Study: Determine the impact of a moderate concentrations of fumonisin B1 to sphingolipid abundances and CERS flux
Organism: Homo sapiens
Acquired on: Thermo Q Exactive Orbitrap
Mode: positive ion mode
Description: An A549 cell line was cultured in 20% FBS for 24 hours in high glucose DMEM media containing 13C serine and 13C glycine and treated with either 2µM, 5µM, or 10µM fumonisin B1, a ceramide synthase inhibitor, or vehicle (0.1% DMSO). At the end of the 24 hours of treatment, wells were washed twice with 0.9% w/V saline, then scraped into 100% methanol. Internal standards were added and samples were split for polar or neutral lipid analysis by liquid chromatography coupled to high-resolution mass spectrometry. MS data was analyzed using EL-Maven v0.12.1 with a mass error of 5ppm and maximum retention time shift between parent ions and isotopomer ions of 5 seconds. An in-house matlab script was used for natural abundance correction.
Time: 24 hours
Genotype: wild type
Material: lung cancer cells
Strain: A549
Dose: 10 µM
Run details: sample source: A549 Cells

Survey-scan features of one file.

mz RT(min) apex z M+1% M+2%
316.777 1.40 1.0e6 - - -
490.653 1.40 9.4e5 - - -
434.691 1.40 7.3e5 - - -
376.732 1.40 6.3e5 - - -
550.609 1.40 4.5e5 - - -
285.903 1.40 2.9e5 - - -
345.859 1.40 2.3e5 - - -
338.051 1.40 1.6e5 - - -
544.618 1.40 1.6e5 - - -
461.776 1.40 1.4e5 - - -
546.615 1.41 4.7e5 - - -
486.659 1.41 3.1e5 - - -
445.841 1.41 2.1e5 - - -
664.529 1.41 1.8e5 - - -
258.818 1.42 1.5e6 - - -
430.697 1.42 1.4e6 - - -
488.656 1.42 8.5e5 - - -
428.700 1.42 6.4e5 - - -
604.573 1.42 3.2e5 - - -
552.606 1.42 2.2e5 - - -
287.900 1.42 1.9e5 - - -
232.155 1.43 4.7e5 - - -
436.688 1.43 2.4e5 - - -
444.674 1.43 2.0e5 - - -
548.612 1.43 5.7e5 - - -
261.011 1.43 2.5e5 - - -
610.564 1.43 2.1e5 - - -
668.523 1.43 1.3e5 - - -
606.570 1.44 4.5e5 - - -
318.774 1.44 3.5e5 - - -
514.697 1.44 2.8e5 - - -
403.818 1.44 1.8e5 - - -
227.945 1.44 1.4e5 - - -
260.815 1.45 3.5e5 - - -
572.656 1.45 1.9e5 - - -
516.694 1.45 1.6e5 - - -
396.783 1.46 7.3e5 - - -
336.827 1.46 5.7e5 - - -
454.742 1.46 4.8e5 - - -
446.671 1.46 4.5e5 - - -
608.567 1.46 4.1e5 - - -
392.706 1.46 2.0e5 - - -
566.583 1.46 2.0e5 - - -
400.777 1.46 1.4e5 - - -
736.663 1.46 1.4e5 - - -
620.547 1.46 1.3e5 - - -
506.627 1.47 3.4e5 - - -
538.742 1.47 3.3e5 - - -
504.630 1.47 3.2e5 - - -
274.792 1.47 2.8e5 - - -
450.665 1.47 2.7e5 - - -
564.586 1.47 2.5e5 - - -
332.751 1.47 2.3e5 - - -
616.751 1.47 1.9e5 - - -
397.147 1.47 1.9e5 - - -
325.126 1.48 1.1e6 1 15 -
388.712 1.48 5.5e5 - - -
560.789 1.48 4.7e5 - - -
448.668 1.48 4.6e5 - - -
476.789 1.48 3.8e5 - - -
558.792 1.48 2.9e5 - - -
386.715 1.48 2.4e5 - - -
508.624 1.48 2.3e5 - - -
562.588 1.48 2.3e5 - - -
666.526 1.48 2.1e5 - - -
570.659 1.48 1.8e5 - - -
291.983 1.48 1.4e5 - - -
393.083 1.48 1.4e5 - - -
364.916 1.48 1.3e5 - - -
366.914 1.48 1.3e5 - - -
622.742 1.48 1.3e5 - - -
598.698 1.48 1.3e5 - - -
568.580 1.48 1.2e5 - - -
278.868 1.49 1.2e6 - - -
390.709 1.49 4.7e5 - - -
394.786 1.49 4.4e5 - - -
330.754 1.49 4.0e5 - - -
512.700 1.49 2.8e5 - - -
620.745 1.49 2.6e5 - - -
594.704 1.49 2.5e5 - - -
534.748 1.49 2.2e5 - - -
470.716 1.49 2.1e5 - - -
702.748 1.49 2.0e5 - - -
622.544 1.49 2.0e5 - - -
246.170 1.49 1.8e5 - - -
458.736 1.49 1.7e5 - - -
654.659 1.49 1.6e5 - - -
573.253 1.49 1.5e5 - - -
510.703 1.49 1.4e5 - - -
482.780 1.49 1.4e5 - - -
280.865 1.50 1.2e6 - - -
418.830 1.50 7.8e5 - - -
338.824 1.50 7.7e5 - - -
398.780 1.50 5.3e5 - - -
340.821 1.50 4.1e5 - - -
456.739 1.50 3.7e5 - - -
412.757 1.50 3.2e5 - - -
562.786 1.50 2.9e5 - - -
452.745 1.50 2.6e5 - - -
596.701 1.50 2.2e5 - - -
